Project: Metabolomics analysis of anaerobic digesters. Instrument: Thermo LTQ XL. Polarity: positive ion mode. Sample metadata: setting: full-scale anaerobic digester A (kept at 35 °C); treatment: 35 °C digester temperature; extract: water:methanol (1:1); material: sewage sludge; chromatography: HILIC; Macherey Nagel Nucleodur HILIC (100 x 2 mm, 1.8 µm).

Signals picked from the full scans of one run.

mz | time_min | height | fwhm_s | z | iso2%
164.081 | 22.42 | 1.2e4 | 12 | - | -
247.209 | 22.42 | 8.3e3 | 7 | - | -
214.084 | 22.44 | 8.3e3 | 53 | - | -
164.131 | 22.47 | 1.0e4 | 38 | - | -
123.091 | 22.48 | 2.5e5 | 15 | - | -
81.987 | 22.50 | 1.8e4 | 10 | - | -
104.107 | 22.50 | 9.1e3 | 32 | - | -
120.966 | 22.51 | 1.4e4 | 14 | - | -
79.989 | 22.54 | 3.4e5 | 5 | - | -
164.106 | 22.54 | 7.0e4 | 5 | - | -
101.071 | 22.54 | 2.8e4 | 17 | - | -
146.094 | 22.54 | 2.7e4 | 12 | - | -
286.097 | 22.54 | 9.9e3 | 7 | - | -
164.122 | 22.56 | 1.4e4 | 14 | - | -
286.130 | 22.56 | 8.6e3 | 6 | - | -
99.091 | 22.56 | 8.4e3 | 39 | - | -
64.015 | 22.57 | 2.2e5 | 7 | - | -
286.121 | 22.57 | 3.0e4 | 41 | - | -
164.079 | 22.57 | 2.8e4 | 21 | - | -
164.140 | 22.57 | 2.7e4 | 7 | - | -
288.117 | 22.57 | 2.4e4 | 7 | - | -
112.895 | 22.57 | 1.4e4 | 25 | - | -
164.084 | 22.57 | 8.2e3 | 16 | - | -
60.044 | 22.60 | 3.2e5 | 5 | - | -
178.125 | 22.60 | 3.3e4 | 67 | - | -
59.059 | 22.60 | 1.7e4 | 9 | - | -
81.988 | 22.62 | 1.6e4 | 13 | - | -
195.087 | 22.62 | 8.8e3 | 43 | - | -
79.989 | 22.63 | 3.4e5 | 14 | - | -
114.091 | 22.63 | 2.5e4 | 18 | - | -
75.099 | 22.68 | 8.5e3 | 16 | - | -
165.117 | 22.69 | 1.0e4 | 5 | - | -
60.044 | 22.72 | 2.4e5 | 10 | - | -
164.099 | 22.72 | 2.5e4 | 5 | - | -
164.079 | 22.74 | 2.2e4 | 7 | - | -
146.099 | 22.74 | 1.8e4 | 11 | - | -
64.015 | 22.75 | 2.3e5 | 5 | - | -
164.135 | 22.75 | 9.0e3 | 39 | - | -
325.073 | 22.77 | 2.8e4 | 22 | - | -
268.097 | 22.77 | 2.2e4 | 10 | - | -
286.097 | 22.77 | 1.0e4 | 25 | - | -
112.895 | 22.77 | 9.2e3 | 11 | - | -
140.001 | 22.78 | 7.0e4 | 11 | - | -
88.075 | 22.80 | 1.7e5 | 42 | - | -
123.091 | 22.81 | 2.3e5 | 36 | - | -
164.114 | 22.81 | 7.2e4 | 5 | - | -
286.125 | 22.81 | 1.5e4 | 16 | - | -
166.106 | 22.83 | 3.1e5 | 8 | - | -
286.121 | 22.83 | 3.3e4 | 19 | - | -
305.087 | 22.83 | 1.2e4 | 30 | - | -
60.044 | 22.84 | 3.4e5 | 6 | - | -
64.015 | 22.84 | 2.4e5 | 23 | - | -
268.103 | 22.84 | 2.7e4 | 33 | - | -
151.096 | 22.84 | 9.5e3 | 45 | - | -
79.989 | 22.86 | 3.3e5 | 5 | - | -
140.001 | 22.86 | 5.4e4 | 47 | - | -
326.068 | 22.90 | 1.7e4 | 36 | - | -
289.113 | 22.90 | 1.4e4 | 19 | - | -
345.170 | 22.90 | 9.8e3 | 18 | - | -
164.087 | 22.90 | 9.5e3 | 7 | - | -
391.284 | 22.92 | 1.2e4 | 8 | - | -
81.988 | 22.92 | 1.2e4 | 5 | - | -
414.321 | 22.92 | 8.8e3 | 14 | - | -
288.117 | 22.93 | 2.4e4 | 29 | - | -
180.978 | 22.93 | 9.1e3 | 40 | - | -
79.989 | 22.95 | 3.2e5 | 13 | - | -
286.107 | 22.95 | 3.3e4 | 10 | - | -
170.128 | 22.95 | 1.8e4 | 74 | - | -
74.096 | 22.96 | 2.2e5 | 23 | - | -
114.091 | 22.96 | 1.9e4 | 22 | - | -
83.060 | 22.98 | 1.0e4 | 24 | - | -
310.092 | 22.99 | 1.1e4 | 15 | - | -
96.921 | 22.99 | 1.0e4 | 14 | - | -
120.966 | 23.01 | 9.7e3 | 22 | - | -
286.129 | 23.02 | 1.0e4 | 14 | - | -
325.072 | 23.04 | 2.4e4 | 10 | - | -
571.219 | 23.04 | 1.2e4 | 45 | - | -
309.099 | 23.04 | 1.1e4 | 58 | - | -
166.106 | 23.05 | 3.3e5 | 57 | - | -
176.139 | 23.05 | 2.4e4 | 35 | - | -
204.141 | 23.05 | 1.5e4 | 28 | - | -
100.112 | 23.05 | 9.3e3 | 14 | - | -
81.987 | 23.07 | 1.3e4 | 14 | - | -
164.104 | 23.11 | 4.2e4 | 16 | - | -
164.092 | 23.11 | 1.1e4 | 13 | - | -
192.141 | 23.14 | 5.9e4 | 67 | - | -
286.107 | 23.14 | 3.0e4 | 14 | - | -
164.107 | 23.16 | 1.4e5 | 12 | - | -
81.044 | 23.16 | 8.5e3 | 11 | - | -
164.171 | 23.17 | 2.4e4 | 37 | - | -
166.113 | 23.17 | 2.3e4 | 41 | - | -
164.080 | 23.19 | 2.3e4 | 5 | - | -
164.140 | 23.19 | 2.2e4 | 22 | - | -
164.049 | 23.19 | 2.1e4 | 82 | - | -
419.276 | 23.19 | 9.7e3 | 20 | - | -
158.012 | 23.22 | 1.1e4 | 18 | - | -
326.067 | 23.23 | 2.0e4 | 28 | - | -
101.071 | 23.25 | 3.3e4 | 24 | - | -
286.120 | 23.27 | 2.8e4 | 24 | - | -
165.116 | 23.27 | 1.1e4 | 6 | - | -
286.099 | 23.27 | 9.1e3 | 4 | - | -
112.895 | 23.28 | 1.2e4 | 25 | - | -
79.989 | 23.30 | 2.9e5 | 8 | - | -
345.170 | 23.30 | 1.1e4 | 32 | - | -
60.044 | 23.31 | 2.9e5 | 5 | - | -
64.015 | 23.31 | 2.1e5 | 5 | - | -
286.108 | 23.31 | 2.8e4 | 16 | - | -
325.073 | 23.31 | 2.6e4 | 20 | - | -
81.988 | 23.33 | 9.8e3 | 13 | - | -
370.295 | 23.33 | 9.6e3 | 14 | - | -
286.105 | 23.34 | 2.1e4 | 14 | - | -
114.091 | 23.36 | 1.9e4 | 24 | - | -
117.113 | 23.37 | 1.4e4 | 14 | - | -
406.202 | 23.37 | 8.6e3 | 22 | - | -
79.989 | 23.39 | 3.1e5 | 7 | - | -
60.044 | 23.39 | 3.1e5 | 11 | - | -
64.015 | 23.39 | 2.4e5 | 8 | - | -
193.143 | 23.39 | 9.0e3 | 25 | - | -
325.073 | 23.40 | 2.2e4 | 16 | - | -
105.042 | 23.40 | 8.8e3 | 10 | - | -
81.988 | 23.43 | 1.3e4 | 8 | - | -
267.172 | 23.45 | 1.2e4 | 39 | - | -
286.128 | 23.46 | 9.3e3 | 11 | - | -
288.117 | 23.48 | 1.7e4 | 39 | - | -
153.090 | 23.48 | 1.3e4 | 15 | - | -
289.113 | 23.48 | 1.1e4 | 14 | - | -
105.042 | 23.48 | 9.0e3 | 14 | - | -
172.152 | 23.48 | 8.3e3 | 56 | - | -
146.093 | 23.49 | 2.0e4 | 5 | - | -
146.099 | 23.49 | 1.7e4 | 34 | - | -
358.368 | 23.49 | 8.8e3 | 37 | - | -
164.125 | 23.51 | 1.1e4 | 25 | - | -
286.098 | 23.51 | 8.5e3 | 11 | - | -
79.989 | 23.52 | 2.8e5 | 5 | - | -
88.075 | 23.52 | 2.0e5 | 27 | - | -
74.096 | 23.55 | 2.1e5 | 30 | - | -
346.162 | 23.55 | 1.2e4 | 6 | - | -
64.015 | 23.57 | 2.1e5 | 14 | - | -
286.108 | 23.57 | 3.1e4 | 4 | - | -
60.044 | 23.58 | 3.4e5 | 12 | - | -
286.102 | 23.60 | 1.2e4 | 15 | - | -
123.091 | 23.63 | 1.8e5 | 5 | - | -
268.097 | 23.66 | 2.5e4 | 5 | 1 | -
167.110 | 23.66 | 1.1e4 | 10 | - | -
164.130 | 23.66 | 8.8e3 | 39 | - | -
112.896 | 23.67 | 8.5e3 | 7 | - | -
81.044 | 23.69 | 9.1e3 | 5 | - | -
346.162 | 23.69 | 8.6e3 | 16 | - | -
123.091 | 23.72 | 1.4e5 | 47 | - | -
449.216 | 23.72 | 1.5e4 | 35 | - | -
59.061 | 23.72 | 1.1e4 | 8 | - | -
164.116 | 23.75 | 3.9e4 | 21 | - | -
325.073 | 23.76 | 2.0e4 | 15 | - | -
286.098 | 23.78 | 8.9e3 | 33 | - | -
64.015 | 23.79 | 1.9e5 | 7 | - | -
166.113 | 23.79 | 1.8e4 | 13 | - | -
164.140 | 23.81 | 1.2e4 | 9 | - | -
88.075 | 23.83 | 1.8e5 | 5 | - | -
164.118 | 23.83 | 1.9e4 | 8 | - | -
150.094 | 23.84 | 1.6e4 | 42 | - | -
165.109 | 23.86 | 3.5e5 | 9 | - | -
344.167 | 23.86 | 9.9e4 | 116 | - | -
118.086 | 23.86 | 7.4e4 | 100 | - | -
286.119 | 23.86 | 3.0e4 | 5 | - | -
286.107 | 23.86 | 2.6e4 | 23 | - | -
146.093 | 23.86 | 2.5e4 | 11 | - | -
144.981 | 23.86 | 2.1e4 | 15 | - | -
164.140 | 23.86 | 1.8e4 | 8 | - | -
414.321 | 23.86 | 1.2e4 | 9 | - | -
164.127 | 23.86 | 9.5e3 | 15 | - | -
60.044 | 23.87 | 3.0e5 | 8 | - | -
79.989 | 23.87 | 2.9e5 | 5 | - | -
164.171 | 23.87 | 2.0e4 | 9 | - | -
164.093 | 23.87 | 1.0e4 | 8 | - | -
81.044 | 23.87 | 8.2e3 | 18 | - | -
165.115 | 23.89 | 1.4e4 | 15 | - | -
164.119 | 23.90 | 1.5e4 | 11 | - | -
112.896 | 23.93 | 1.3e4 | 12 | - | -
165.109 | 23.95 | 3.3e5 | 4 | - | -
79.989 | 23.95 | 2.6e5 | 4 | - | -
146.094 | 23.96 | 1.7e4 | 14 | - | -
104.992 | 23.96 | 1.5e4 | 26 | - | -
104.992 | 23.99 | 1.2e4 | 18 | - | -
60.044 | 24.01 | 2.8e5 | 4 | - | -
166.114 | 24.01 | 1.7e4 | 29 | - | -
286.122 | 24.01 | 1.5e4 | 5 | - | -
268.097 | 24.02 | 1.9e4 | 6 | - | -
288.117 | 24.08 | 1.5e4 | 40 | - | -
88.075 | 24.11 | 2.2e5 | 10 | - | -
164.140 | 24.11 | 1.4e4 | 6 | - | -
553.208 | 24.11 | 1.0e4 | 30 | - | -
289.112 | 24.11 | 8.7e3 | 11 | - | -
79.989 | 24.13 | 2.8e5 | 13 | - | -
99.091 | 24.13 | 8.4e3 | 11 | - | -
325.073 | 24.16 | 2.0e4 | 24 | - | -
164.116 | 24.18 | 2.9e4 | 22 | - | -
326.066 | 24.18 | 1.8e4 | 11 | - | -
81.987 | 24.18 | 1.4e4 | 28 | - | -
96.921 | 24.18 | 1.2e4 | 8 | - | -
60.044 | 24.19 | 2.9e5 | 13 | - | -
164.106 | 24.19 | 8.2e4 | 10 | - | -
164.113 | 24.19 | 7.4e4 | 27 | - | -
164.114 | 24.19 | 6.0e4 | 11 | - | -
286.107 | 24.19 | 2.1e4 | 8 | - | -
593.200 | 24.19 | 1.4e4 | 22 | - | -
419.276 | 24.19 | 8.5e3 | 17 | - | -
286.123 | 24.21 | 1.5e4 | 8 | - | -
164.119 | 24.21 | 1.5e4 | 28 | - | -
64.015 | 24.22 | 2.3e5 | 11 | - | -
326.067 | 24.22 | 1.6e4 | 30 | - | -
60.044 | 24.24 | 2.8e5 | 8 | - | -
178.125 | 24.24 | 1.8e4 | 16 | - | -
117.113 | 24.25 | 1.7e4 | 11 | - | -
164.080 | 24.27 | 8.9e3 | 12 | - | -
325.071 | 24.33 | 1.6e4 | 7 | - | -
60.044 | 24.37 | 2.8e5 | 14 | - | -
79.989 | 24.37 | 2.8e5 | 8 | - | -
64.015 | 24.37 | 2.0e5 | 16 | - | -
146.094 | 24.37 | 1.7e4 | 12 | - | -
96.921 | 24.37 | 1.2e4 | 17 | - | -
164.100 | 24.39 | 1.3e4 | 17 | - | -
164.125 | 24.40 | 9.0e3 | 32 | - | -
309.098 | 24.44 | 8.4e3 | 9 | - | -
88.075 | 24.45 | 2.7e5 | 27 | - | -
325.072 | 24.45 | 2.1e4 | 11 | - | -
79.989 | 24.50 | 2.6e5 | 6 | - | -
326.067 | 24.50 | 1.7e4 | 13 | - | -
164.118 | 24.50 | 1.6e4 | 4 | - | -
286.108 | 24.54 | 2.2e4 | 28 | - | -
114.091 | 24.56 | 1.4e4 | 10 | - | -
164.079 | 24.57 | 1.0e4 | 18 | - | -
164.140 | 24.57 | 1.0e4 | 21 | - | -
309.097 | 24.57 | 8.5e3 | 21 | - | -
60.044 | 24.59 | 2.8e5 | 7 | - | -
286.105 | 24.59 | 1.7e4 | 23 | - | -
88.075 | 24.65 | 2.6e5 | 6 | - | -
81.987 | 24.67 | 1.5e4 | 18 | - | -
79.989 | 24.68 | 3.2e5 | 5 | - | -
60.044 | 24.68 | 2.8e5 | 10 | - | -
286.107 | 24.68 | 1.8e4 | 7 | - | -
165.115 | 24.71 | 8.8e3 | 27 | - | -
64.015 | 24.76 | 2.6e5 | 12 | - | -
60.044 | 24.76 | 2.5e5 | 8 | - | -
325.072 | 24.76 | 2.1e4 | 15 | - | -
79.989 | 24.77 | 3.2e5 | 6 | - | -
164.140 | 24.77 | 9.5e3 | 11 | - | -
88.075 | 24.79 | 3.1e5 | 5 | - | -
88.075 | 24.84 | 3.3e5 | 5 | - | -
64.015 | 24.84 | 3.0e5 | 5 | - | -
325.072 | 24.85 | 2.4e4 | 6 | - | -
79.989 | 24.90 | 3.3e5 | 4 | - | -
81.987 | 24.90 | 1.6e4 | 15 | - | -
60.044 | 24.91 | 2.4e5 | 6 | - | -
74.096 | 24.91 | 1.9e5 | 23 | - | -
88.075 | 24.93 | 3.1e5 | 6 | - | -
